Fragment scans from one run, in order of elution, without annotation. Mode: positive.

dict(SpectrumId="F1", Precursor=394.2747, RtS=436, peaks=[(378.284,100),(271.151,66),(105.070,55),(211.094,54),(392.242,47),(177.138,45),(274.175,44),(379.276,44),(275.194,42),(122.072,37),(119.080,36),(135.081,36),(392.380,35),(136.082,34),(111.075,33),(164.071,32),(343.196,31),(189.128,30),(212.221,30),(113.058,29),(121.061,29),(212.984,29)])

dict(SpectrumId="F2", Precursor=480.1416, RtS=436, peaks=[(480.135,100),(475.266,10),(213.188,10),(344.255,9),(276.185,9),(285.013,9),(328.072,9),(320.114,8),(477.301,8),(181.040,8),(235.067,7),(391.226,7),(476.807,7),(145.103,7),(302.217,7),(463.314,7),(477.168,7),(199.110,7),(237.180,7),(177.146,7),(415.235,7),(420.284,7)])

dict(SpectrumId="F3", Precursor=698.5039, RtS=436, peaks=[(698.498,100),(680.486,25),(662.477,17),(681.486,17),(663.481,14),(395.273,9),(645.462,9),(682.497,9),(356.262,9),(394.269,8),(388.313,6),(374.263,5),(396.063,5),(70.925,5),(146.071,5),(644.467,5),(388.275,5),(301.163,5),(647.547,5),(696.369,5),(109.098,5),(263.129,5)])

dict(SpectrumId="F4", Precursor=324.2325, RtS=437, peaks=[(324.229,100),(257.150,8),(322.312,7),(277.217,6),(322.236,6),(287.231,5),(185.047,5),(278.219,5),(148.084,5),(322.271,5),(163.146,5),(251.079,5),(305.249,5),(277.832,4),(71.960,4),(49.951,4),(165.127,4),(180.142,4),(219.081,4),(198.173,4),(294.287,4),(195.167,4)])

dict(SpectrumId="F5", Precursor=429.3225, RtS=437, peaks=[(429.317,100),(344.293,16),(113.018,15),(341.222,13),(144.093,12),(340.217,11),(377.256,11),(362.310,11),(184.022,11),(332.220,11),(145.099,10),(369.181,10),(376.262,10),(350.189,10),(197.012,10),(177.165,9),(260.196,9),(287.036,9),(297.194,9),(330.198,9),(367.184,9),(381.240,9)])

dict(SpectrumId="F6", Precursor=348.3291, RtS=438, peaks=[(348.326,100),(261.221,17),(184.166,9),(198.186,9),(243.209,8),(156.140,8),(250.211,8),(254.249,7),(170.152,7),(264.233,7),(133.101,6),(267.256,6),(255.245,6),(159.116,6),(262.223,6),(226.219,6),(238.213,6),(346.243,5),(177.163,5),(135.114,5),(257.146,5),(278.243,5)])

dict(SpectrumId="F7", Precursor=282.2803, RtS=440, peaks=[(282.278,100),(265.148,13),(170.150,12),(280.266,12),(141.116,12),(156.146,10),(243.115,10),(111.079,9),(259.161,8),(123.080,8),(195.123,8),(195.178,8),(264.238,8),(153.123,8),(198.182,8),(224.100,7),(240.111,7),(149.133,7),(158.106,7),(193.087,7),(194.251,7),(207.100,7)])

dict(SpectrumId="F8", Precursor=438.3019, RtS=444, peaks=[(309.205,100),(310.207,36),(438.297,35),(308.198,11),(185.080,11),(420.287,11),(326.211,8),(350.207,8),(212.105,7),(254.150,7),(198.087,6),(436.282,6),(341.196,4),(342.203,4),(255.158,3)])

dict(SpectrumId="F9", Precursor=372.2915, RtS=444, peaks=[(372.289,100),(160.074,44),(121.066,33),(177.103,32),(138.089,27),(159.088,24),(353.264,14),(132.082,12),(355.269,12),(131.086,8),(105.073,8),(354.272,8),(292.263,8),(370.312,8),(164.071,7),(177.149,7),(370.245,6),(93.073,6),(163.097,6),(260.205,6),(106.856,6),(178.100,6)])

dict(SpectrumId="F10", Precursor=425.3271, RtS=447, peaks=[(425.324,100),(323.217,58),(282.213,20),(407.313,20),(253.140,16),(423.237,15),(283.223,14),(290.246,11),(311.217,11),(380.336,10),(133.056,10),(225.111,9),(294.151,9),(270.264,9),(160.077,9),(324.217,9),(366.319,8),(175.136,8),(187.141,8),(279.177,8),(147.127,8),(259.161,8)])

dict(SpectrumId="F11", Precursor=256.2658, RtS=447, peaks=[(256.263,100),(200.200,12),(254.248,9),(119.087,8),(116.111,7),(215.215,7),(192.968,6),(102.088,6),(241.154,6),(149.089,5),(216.209,5),(202.209,5),(131.089,5),(241.058,5),(105.069,4),(201.202,4),(178.923,4)])

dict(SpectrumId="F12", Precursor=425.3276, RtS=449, peaks=[(425.322,100),(323.220,38),(407.315,13),(290.245,9),(423.241,8),(158.961,8),(324.223,7),(314.209,7),(268.260,7),(225.137,5),(291.240,5),(310.246,5),(232.195,5),(422.303,5),(286.221,5),(283.184,5),(113.062,4),(294.230,4),(253.134,4),(317.073,4),(197.104,4),(257.149,4)])

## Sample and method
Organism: Cyanobacteria
Mass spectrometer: maXis
Preparation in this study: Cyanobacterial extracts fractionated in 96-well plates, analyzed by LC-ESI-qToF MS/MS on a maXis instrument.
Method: LC-ESI-qToF MS/MS, maXis
Data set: Cyanobacteria
Accession: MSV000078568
